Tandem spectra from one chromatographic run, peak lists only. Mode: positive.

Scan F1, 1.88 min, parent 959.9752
mass: 959.9741 861.0009 832.8612 831.8101 816.2036 786.6976 652.6418 507.8095 462.1086 446.0977
I(rel): 100 15 5 12 14 7 15 10 8 11

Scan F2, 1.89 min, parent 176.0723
mass: 176.0707 158.9661 157.9619 156.9718 154.0571 133.0525 125.0015 123.0410 119.0641 110.0334
I(rel): 100 8 10 21 35 6 8 7 7 7

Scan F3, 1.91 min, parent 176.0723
mass: 176.0706 159.9701 156.9638 154.0570 141.0525 138.9912 132.0434 108.0380 108.0001 103.0234
I(rel): 100 5 6 21 5 4 10 5 4 5

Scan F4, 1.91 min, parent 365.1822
mass: 365.1806 363.2741 321.1482 303.1586 302.9037 300.1332 298.9338 274.0706 234.0437 139.0400
I(rel): 100 4 3 4 6 4 4 5 4 6

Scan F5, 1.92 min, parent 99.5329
mass: 97.0284 97.0072 89.0011 88.0220
I(rel): 28 27 11 100

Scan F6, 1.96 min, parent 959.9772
mass: 949.9877 922.0278 896.8010 846.6483 824.9266 780.6779 504.4637 470.9245 392.8074 368.9632
I(rel): 51 32 19 42 61 32 100 58 61 55

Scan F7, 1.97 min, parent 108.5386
mass: 102.0362 99.5319 98.5125 90.5259 89.5061 88.0240 82.9962
I(rel): 12 44 100 26 32 35 21

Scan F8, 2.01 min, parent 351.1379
mass: 351.1335 349.1772 334.9020 327.0650 326.9142 307.1085 297.8902 284.8580 276.9407 265.0227
I(rel): 100 36 10 11 10 24 11 11 13 14

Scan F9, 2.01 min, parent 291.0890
mass: 269.9212 239.9408 238.9157 228.0785 197.8837 169.0487 165.0556 147.0291 139.0385 123.0413
I(rel): 47 37 36 37 37 40 55 46 100 36

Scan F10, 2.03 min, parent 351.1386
mass: 351.1422 349.2541 349.1822 316.8686 269.9210 263.0814 219.0537 215.0260 189.0451 131.1034
I(rel): 100 19 35 19 17 24 24 21 17 25

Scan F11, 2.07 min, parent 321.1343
mass: 321.1321 319.1371 309.9023 277.0999 232.9377 222.1293 197.9219 137.0788 136.0795 121.0665
I(rel): 100 14 3 3 7 4 3 3 5 6

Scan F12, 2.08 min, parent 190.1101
mass: 180.0523 174.0453 172.0943 170.9637 169.0491 162.0046 152.9521 145.1120 144.1035 134.9433
I(rel): 15 14 24 37 13 41 30 14 100 29

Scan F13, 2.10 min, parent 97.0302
mass: 88.0234 79.0164 78.9998
I(rel): 90 100 87

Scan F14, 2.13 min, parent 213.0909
mass: 202.0139 200.9487 182.0695 176.0759 173.9448 167.0098 160.0574 144.0029 133.9836 97.9599
I(rel): 38 65 37 37 37 36 100 41 44 39

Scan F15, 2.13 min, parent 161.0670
mass: 161.0650 148.0573 145.0153 143.9963 139.0521 126.0444 117.0382 104.0321 84.9607
I(rel): 100 2 1 1 10 2 1 1 1

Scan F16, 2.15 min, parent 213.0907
mass: 213.0898 202.9622 192.9496 191.0757 190.9664 184.9437 169.9513 167.0926 160.0683 138.0450
I(rel): 100 11 10 17 10 11 10 9 15 10

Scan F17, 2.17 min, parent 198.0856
mass: 198.0834 189.0423 181.1562 176.0687 174.9766 167.0589 155.0177 154.0557 152.0585 106.9949
I(rel): 100 2 3 5 6 2 2 11 3 2

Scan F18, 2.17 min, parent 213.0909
mass: 213.0899 200.9477 195.1234 188.9697 172.9771 160.0586 147.0517 145.0526 134.9408 123.0394
I(rel): 100 9 7 7 8 44 8 20 8 8

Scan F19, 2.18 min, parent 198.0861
mass: 198.0836 180.1151 176.0689 175.9941 174.9820 167.0643 162.9375 154.0587 152.0602 132.0398
I(rel): 100 2 12 2 6 4 3 7 2 3

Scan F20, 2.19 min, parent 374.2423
mass: 362.3878 359.2073 358.2169 357.2122 356.9019 348.8758 321.3954 307.8672 145.0865 133.0858
I(rel): 4 3 12 100 5 4 4 3 9 15

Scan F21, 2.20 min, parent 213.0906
mass: 213.0876 194.9050 193.0583 192.0737 189.1315 172.9762 163.9651 155.9215 142.9851 138.0439
I(rel): 100 18 28 17 20 28 37 23 24 26

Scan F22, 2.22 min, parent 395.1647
mass: 395.1635 393.1740 376.2240 351.1296 340.8584 307.1025 285.0700 263.0826 193.9586 193.1378
I(rel): 100 16 10 7 10 8 7 10 8 7

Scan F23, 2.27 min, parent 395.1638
mass: 395.1659 382.8559 374.9121 338.8697 288.8835 258.1626 209.1041 189.0466 129.1137 121.0830
I(rel): 100 22 22 21 16 17 21 16 15 15

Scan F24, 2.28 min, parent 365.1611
mass: 365.1580 363.1644 355.6964 330.8914 329.8730 321.1249 312.3823 309.8690 277.0776 247.8865
I(rel): 100 3 1 1 1 2 1 1 2 1

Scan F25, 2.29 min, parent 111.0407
mass: 109.1955 108.5388 99.5332 90.5277 88.0238 87.0049
I(rel): 22 60 58 100 91 69

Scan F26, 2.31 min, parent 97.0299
mass: 78.9997
I(rel): 100

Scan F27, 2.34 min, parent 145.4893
mass: 143.9883 142.9866 142.9632 133.9818 128.0186 125.9745 124.9767 119.0619 115.9713 110.9571
I(rel): 22 56 26 100 17 29 33 21 47 37

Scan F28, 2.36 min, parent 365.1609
mass: 363.1632 341.9055 337.8770 305.1606 289.0780 279.1140 276.0784 226.8479 211.0666 158.1449
I(rel): 100 33 27 30 27 30 29 28 28 30

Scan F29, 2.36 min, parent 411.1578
mass: 409.2011 371.2978 369.3773 365.1480 360.8610 359.8894 294.8306 277.1097 269.9169 233.0733
I(rel): 67 32 26 100 27 52 36 35 25 44

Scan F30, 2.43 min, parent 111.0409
mass: 107.0119 100.0352 99.0123 96.9271 88.0242 79.0185
I(rel): 16 22 32 3 100 41

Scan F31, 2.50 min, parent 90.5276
mass: 88.0214 79.0178
I(rel): 6 100

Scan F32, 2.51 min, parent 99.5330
mass: 97.0513 97.0284 96.0086 88.1178 88.0241 82.0219 79.0187
I(rel): 7 67 23 3 100 30 31

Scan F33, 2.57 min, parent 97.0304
mass: 78.9958
I(rel): 100

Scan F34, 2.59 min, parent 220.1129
mass: 209.0707 197.0963 196.9346 194.0691 193.0684 177.1166 161.0901 132.0576 123.0577 123.0218
I(rel): 25 39 30 34 100 26 29 41 42 30

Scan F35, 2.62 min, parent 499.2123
mass: 456.6803 454.2007 453.2020 423.0896 409.2247 365.1501 251.0798 233.0668 189.0426 86.0976
I(rel): 8 21 100 7 8 9 9 22 7 8

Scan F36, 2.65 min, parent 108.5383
mass: 90.9467 81.9386
I(rel): 84 100

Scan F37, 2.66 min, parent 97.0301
mass: 97.0077
I(rel): 100

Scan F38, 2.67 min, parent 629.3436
mass: 629.3368 609.2477 568.0126 545.2799 529.7827 385.1054 313.8950 284.8566 209.0871 159.1187
I(rel): 100 2 2 3 2 2 3 3 2 2

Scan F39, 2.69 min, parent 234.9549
mass: 223.0489 219.9959 219.0159 217.1445 216.9411 207.0655 202.9468 198.9418 125.0948 83.0940
I(rel): 27 25 46 40 100 22 24 31 21 23

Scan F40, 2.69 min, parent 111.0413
mass: 109.0405 97.0249 96.0113 91.0238 88.0253 87.0035 79.0189
I(rel): 21 9 28 6 100 32 41

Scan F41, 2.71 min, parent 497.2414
mass: 497.2358 495.2426 455.4571 433.9385 404.4782 394.8509 347.2737 342.9196 249.1125 212.9490
I(rel): 100 24 2 3 2 3 2 2 2 2

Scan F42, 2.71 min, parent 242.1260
mass: 232.9342 222.9227 219.0884 216.0252 213.0630 205.1297 193.0642 191.9442 176.9429 123.1195
I(rel): 49 100 58 36 59 62 84 51 78 56

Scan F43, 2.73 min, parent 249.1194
mass: 249.1160 234.1008 233.0684 232.9622 214.9114 212.9162 204.0755 144.0497 134.0999 130.0873
I(rel): 100 6 8 7 9 11 6 7 6 9

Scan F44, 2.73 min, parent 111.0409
mass: 108.0153 97.0305 87.0080
I(rel): 21 98 100

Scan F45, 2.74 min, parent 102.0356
mass: 97.0293 89.0243 88.0255 84.9620 84.0094 79.0216
I(rel): 9 5 78 100 18 34

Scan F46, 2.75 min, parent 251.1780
mass: 251.1770 235.0035 234.9524 216.9419 210.9509 198.9318 193.0954 180.9236 163.0330 130.0908
I(rel): 100 3 61 15 2 13 2 3 2 3

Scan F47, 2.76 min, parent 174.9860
mass: 174.9830 172.9385 167.0543 166.8259 156.9733 148.0523 138.9674 138.0247 112.1023
I(rel): 100 1 4 2 11 4 6 3 1

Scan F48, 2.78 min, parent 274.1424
mass: 274.1409 272.1329 252.9647 234.9487 219.0805 198.0966 193.0671 189.0468 133.0871 89.0607
I(rel): 100 35 15 19 15 14 20 12 17 22

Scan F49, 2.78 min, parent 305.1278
mass: 283.1245 282.1215 281.9551 277.0987 267.9153 251.0779 241.0839 233.0696 207.0575 189.0455
I(rel): 11 100 6 48 8 7 8 27 8 8

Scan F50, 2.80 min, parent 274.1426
mass: 272.1426 264.1067 251.1163 250.1238 234.9529 207.0837 176.0850 132.0558 111.0394 89.0585
I(rel): 67 67 70 67 100 66 67 78 65 62

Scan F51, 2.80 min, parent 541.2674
mass: 541.2632 539.2686 538.3035 507.5049 498.4838 481.2568 477.8981 368.8699 320.8834 211.9572
I(rel): 100 39 3 9 3 6 4 3 3 3

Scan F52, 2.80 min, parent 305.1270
mass: 282.1208 278.0953 277.0942 272.9310 251.0779 247.8999 233.0707 207.0521 200.0522 157.9190
I(rel): 100 14 20 13 19 13 33 20 12 13

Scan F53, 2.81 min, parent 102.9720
mass: 102.9718 97.0311 91.0223 88.0218 85.9688 84.9615 79.0199
I(rel): 39 26 26 29 21 100 28

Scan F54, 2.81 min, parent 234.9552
mass: 234.9520 219.0560 216.9407 207.0587 198.9330 198.0416 181.9155 170.9351 134.9741 95.0846
I(rel): 100 29 27 11 46 10 13 10 12 11

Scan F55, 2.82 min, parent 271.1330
mass: 271.1338 252.9617 249.1294 248.9406 235.9418 234.9516 216.9440 189.0495 178.0212 157.0851
I(rel): 39 100 17 21 20 74 19 17 15 14

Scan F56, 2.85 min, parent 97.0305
mass: 97.0283 78.9968
I(rel): 100 60

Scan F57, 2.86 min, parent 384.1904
mass: 384.1867 382.6837 323.9291 312.2253 263.8585 239.1533 233.8425 226.0279 169.1315 158.0877
I(rel): 100 23 10 12 11 12 11 11 11 11

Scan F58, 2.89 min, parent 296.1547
mass: 294.1421 283.9294 279.0229 250.1444 237.1002 230.0499 216.1183 195.0618 167.0723 89.0596
I(rel): 81 63 73 100 80 68 63 65 79 61

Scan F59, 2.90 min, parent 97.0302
mass: 79.0017
I(rel): 100

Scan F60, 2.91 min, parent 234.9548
mass: 234.9515 230.0620 223.0452 218.9627 216.9391 209.0646 207.0581 198.9304 189.0460 144.9845
I(rel): 100 9 11 11 31 18 9 14 8 9

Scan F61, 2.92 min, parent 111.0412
mass: 102.0337 100.0299 97.0308 96.0122 89.0841 88.0243 79.0182
I(rel): 24 25 98 25 8 100 24

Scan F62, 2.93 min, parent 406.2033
mass: 406.2001 404.6976 403.6978 388.8833 370.8746 368.8850 347.9070 241.9409 239.2944 215.9166
I(rel): 100 10 10 11 10 9 10 12 9 10

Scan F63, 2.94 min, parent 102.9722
mass: 102.9733 100.0348 84.9603 79.0216
I(rel): 13 9 100 10

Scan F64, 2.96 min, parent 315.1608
mass: 315.1572 293.1440 276.9087 271.1292 251.0743 233.0680 218.0973 196.0865 189.0405 174.0707
I(rel): 100 11 4 7 9 10 11 7 3 5

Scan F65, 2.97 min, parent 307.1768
mass: 305.1583 299.9021 259.0769 249.9002 228.9216 177.1076 175.0957 144.0774 133.0840 89.0593
I(rel): 100 23 25 23 30 22 22 28 31 26

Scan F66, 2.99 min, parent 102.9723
mass: 97.0301 88.0862 88.0238 84.9798 84.9603 79.0186
I(rel): 69 4 61 21 100 54

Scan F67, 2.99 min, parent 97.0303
mass: 97.0768 97.0325 97.0085 96.5344
I(rel): 16 8 100 14

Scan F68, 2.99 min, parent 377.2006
mass: 377.1976 374.6806 370.8871 370.3854 368.3858 323.3388 275.8458 266.8543 123.1182 120.0803
I(rel): 100 19 10 11 10 11 11 12 8 8

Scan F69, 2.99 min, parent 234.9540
mass: 234.9542 225.0687 219.0515 218.0094 209.0755 207.0534 207.0169 198.9290 191.0587 189.0456
I(rel): 100 6 8 6 8 11 8 16 7 6

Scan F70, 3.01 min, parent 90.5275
mass: 88.0241 79.5191
I(rel): 100 19

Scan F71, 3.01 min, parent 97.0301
mass: 97.0070
I(rel): 100

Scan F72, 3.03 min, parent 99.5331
mass: 99.5311 91.0256 90.6303 90.5247 88.0247
I(rel): 99 63 17 50 100

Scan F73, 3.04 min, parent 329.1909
mass: 320.8769 312.9286 294.9218 283.1782 276.9078 258.8932 221.1326 177.1104 133.0870 89.0618
I(rel): 15 48 24 23 25 13 25 20 100 92

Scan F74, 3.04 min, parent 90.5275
mass: 88.0243 81.5207 79.0208
I(rel): 13 100 60

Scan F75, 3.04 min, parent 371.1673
mass: 359.8835 348.6599 348.1614 337.6765 278.1897 277.0980 251.0849 233.0703 214.1178 207.0569
I(rel): 19 12 100 15 11 22 15 33 12 18

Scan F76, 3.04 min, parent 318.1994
mass: 297.0970 254.8611 215.0614 213.0472 183.1022 180.0504 177.0082 172.0295 133.0843 89.0613
I(rel): 59 25 24 24 22 22 40 24 92 100

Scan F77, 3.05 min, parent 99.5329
mass: 98.0191 97.0287 88.0244 87.9215 79.0575 79.0198
I(rel): 6 100 37 18 25 42

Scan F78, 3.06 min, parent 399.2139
mass: 399.2109 396.7066 395.1761 388.8825 358.9618 354.8918 338.0819 335.8356 252.9657 145.0136
I(rel): 100 6 9 5 5 6 6 5 5 5

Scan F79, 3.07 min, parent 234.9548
mass: 223.9462 219.0557 216.9467 211.0626 205.1099 191.0595 189.0426 166.9309 151.0932 145.0159
I(rel): 68 93 86 65 87 65 97 100 56 68

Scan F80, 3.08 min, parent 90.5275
mass: 88.9436 88.2329 88.0243 79.0178
I(rel): 4 4 27 100

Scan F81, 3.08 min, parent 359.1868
mass: 359.1831 351.2020 337.1698 315.1585 277.0963 251.0831 233.0687 210.1161 133.0868 89.0607
I(rel): 100 5 6 4 5 3 5 4 6 4

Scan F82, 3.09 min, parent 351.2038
mass: 349.1821 327.2078 310.0878 210.1179 188.1024 177.1135 166.0958 144.0755 133.0871 89.0618
I(rel): 19 20 57 28 34 37 25 16 100 40

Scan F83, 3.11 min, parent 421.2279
mass: 421.2238 419.2180 418.7173 418.2114 411.2352 387.1667 297.9037 227.0562 209.0521 167.0702
I(rel): 100 14 21 6 9 6 6 8 6 8

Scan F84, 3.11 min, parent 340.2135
mass: 330.3743 326.1337 321.3844 302.9100 279.1628 254.8852 177.1166 155.0992 133.0867 89.0563
I(rel): 19 22 16 17 16 17 29 21 100 25

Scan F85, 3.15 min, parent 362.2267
mass: 283.1767 265.1674 221.1366 199.1252 177.1140 164.1051 146.0937 134.0935 133.0863 89.0612
I(rel): 8 5 12 6 45 8 8 6 100 65

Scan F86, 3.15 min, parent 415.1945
mass: 392.6891 392.1882 381.6983 381.1977 370.1721 277.0963 251.0820 233.0708 207.0542 189.0434
I(rel): 33 100 7 6 7 16 20 16 8 6

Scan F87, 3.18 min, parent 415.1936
mass: 397.8683 392.6924 392.1875 370.6697 368.8823 360.8808 296.8489 251.0769 233.0678 99.0451
I(rel): 24 44 100 27 33 35 32 32 36 37

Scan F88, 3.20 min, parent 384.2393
mass: 327.2044 283.1776 221.1390 199.1300 177.1133 134.0898 133.0871 131.0692 107.0706 89.0603
I(rel): 9 9 12 5 65 6 100 5 12 69

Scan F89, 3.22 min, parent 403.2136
mass: 403.2100 395.2274 381.1955 277.0951 240.1126 233.0686 232.1315 166.0926 133.0870 89.0603
I(rel): 100 9 8 4 5 6 6 5 11 12

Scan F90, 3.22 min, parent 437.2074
mass: 415.1989 414.7026 414.1989 403.7079 392.1942 277.0991 252.0886 251.0808 233.0683 207.0566
I(rel): 9 24 100 11 5 10 6 7 13 14

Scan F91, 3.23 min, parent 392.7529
mass: 384.2364 344.2061 329.0915 314.1476 283.1716 221.1360 177.1136 175.1005 133.0870 89.0609
I(rel): 15 12 12 12 17 11 54 13 100 93

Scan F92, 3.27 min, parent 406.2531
mass: 370.8826 283.1736 239.1495 221.1387 178.1131 177.1134 155.0975 133.0867 107.0709 89.0602
I(rel): 7 11 8 12 7 58 11 100 10 38

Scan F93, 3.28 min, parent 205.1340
mass: 205.1310 196.1323 188.9621 179.0993 178.7810 178.1216 162.0126 137.1283 126.1355
I(rel): 100 6 11 2 3 20 4 4 2

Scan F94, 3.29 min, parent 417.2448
mass: 417.2411 386.8871 375.8736 369.8488 350.8947 317.8172 177.1113 166.0926 133.0855 89.0605
I(rel): 64 44 40 37 38 36 49 39 100 68

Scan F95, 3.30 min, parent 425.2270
mass: 425.2230 327.2023 283.1741 221.1387 199.1276 177.1125 155.1020 133.0865 107.0712 89.0605
I(rel): 11 10 11 11 21 59 9 100 9 57

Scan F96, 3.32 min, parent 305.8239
mass: 305.8197 294.9486 277.0930 262.1239 251.0800 233.0705 219.1007 207.0532 196.0852 189.0432
I(rel): 100 4 7 4 13 7 4 11 5 10

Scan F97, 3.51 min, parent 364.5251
mass: 327.1957 321.1329 283.1767 233.0681 221.1340 189.0453 177.1130 133.0861 89.0609 80.0534
I(rel): 12 12 38 17 19 14 83 91 100 13

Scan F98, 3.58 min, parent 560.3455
mass: 441.2708 327.1979 283.1781 221.1399 177.1127 155.1020 133.0868 131.0701 90.0649 89.0608
I(rel): 12 15 18 21 82 17 100 16 12 40

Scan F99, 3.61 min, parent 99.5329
mass: 99.5303 97.0284 90.5246
I(rel): 100 84 10

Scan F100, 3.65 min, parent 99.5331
mass: 99.5349 97.0073 89.7354 88.0249
I(rel): 100 11 21 64

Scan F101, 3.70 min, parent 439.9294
mass: 437.2376 327.2075 283.1748 221.1405 199.1272 177.1131 155.1003 133.0861 124.0820 89.0610
I(rel): 9 9 16 22 12 42 10 100 11 47

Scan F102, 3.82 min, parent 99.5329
mass: 97.0112 91.0259 88.0240 87.0057
I(rel): 92 57 92 100

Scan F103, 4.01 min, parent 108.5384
mass: 100.9427 100.0320 98.0161 97.1003 79.0174
I(rel): 53 48 64 24 100

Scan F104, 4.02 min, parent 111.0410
mass: 105.0184 100.8533 100.0281 98.9777 98.0283 97.0300 96.0115 92.9841 88.0246 79.0205
I(rel): 17 6 13 15 18 100 27 6 66 16

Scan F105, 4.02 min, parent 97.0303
mass: 79.1152 79.0896 78.9961
I(rel): 49 38 100

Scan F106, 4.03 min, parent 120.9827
mass: 120.9815 104.0068 103.1159 102.9709 97.0313 84.9595
I(rel): 43 7 4 9 11 100

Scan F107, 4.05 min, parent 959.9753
mass: 844.5071 837.4595 792.2541 645.4113 510.7523 419.2279 399.8566 354.1348 157.0849 114.1240
I(rel): 100 87 75 87 87 81 75 88 78 81

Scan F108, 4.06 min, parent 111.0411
mass: 105.0156 100.0305 99.0128 97.0281 92.9910 91.0267 88.0251 87.0054 79.0184 77.9998
I(rel): 13 17 14 100 14 33 64 14 43 11

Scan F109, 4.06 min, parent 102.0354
mass: 97.0270 90.0229 88.0253 84.9611
I(rel): 48 20 71 100

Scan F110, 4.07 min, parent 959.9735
mass: 959.9643 958.3370 919.6886 859.6448 841.7881 833.2845 638.3258 614.2711 365.1692 278.0819
I(rel): 100 15 20 17 15 17 20 15 15 21

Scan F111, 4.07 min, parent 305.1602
mass: 305.1606 303.1249 297.8933 286.1503 286.1337 271.0934 268.9360 209.0721 185.9049 145.0153
I(rel): 100 14 17 14 12 12 14 13 10 11

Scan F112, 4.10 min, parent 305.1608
mass: 305.1568 303.1693 303.1383 298.8940 286.9259 266.9507 251.0679 233.0617 204.9804 123.1208
I(rel): 100 9 20 10 15 11 11 13 8 18

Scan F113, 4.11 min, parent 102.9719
mass: 102.9712 100.0323 88.9552 84.9842 84.9595 82.0232 79.0194
I(rel): 37 16 26 18 100 29 33

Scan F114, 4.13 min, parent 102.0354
mass: 93.0220 92.0215 88.0232 84.9600 79.0213
I(rel): 22 18 47 100 28

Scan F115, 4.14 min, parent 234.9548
mass: 234.9525 225.0574 218.9402 217.0985 216.9405 216.1100 207.0328 198.9257 158.9645
I(rel): 100 8 29 26 28 35 19 14 19

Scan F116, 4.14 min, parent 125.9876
mass: 110.0246 106.9672 89.9610
I(rel): 100 86 29

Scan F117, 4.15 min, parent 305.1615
mass: 287.1960 287.0712 261.1476 260.9128 259.0531 251.0727 232.9646 189.0439 186.9041 110.0704
I(rel): 31 39 32 100 38 36 25 44 45 45

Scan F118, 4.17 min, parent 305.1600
mass: 303.1839 303.1469 299.1890 297.9064 272.9348 250.8843 249.2072 239.8822 233.9091 215.8793
I(rel): 86 60 81 69 100 75 87 82 81 91

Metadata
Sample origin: Homo sapiens
MS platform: maXis
Material: facial skin swab
Method: C18 reverse phase, ESI positive, maXis
Clinical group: healthy
Extract: ethanol-water 1:1
Study: Shiseido skin samples
MassIVE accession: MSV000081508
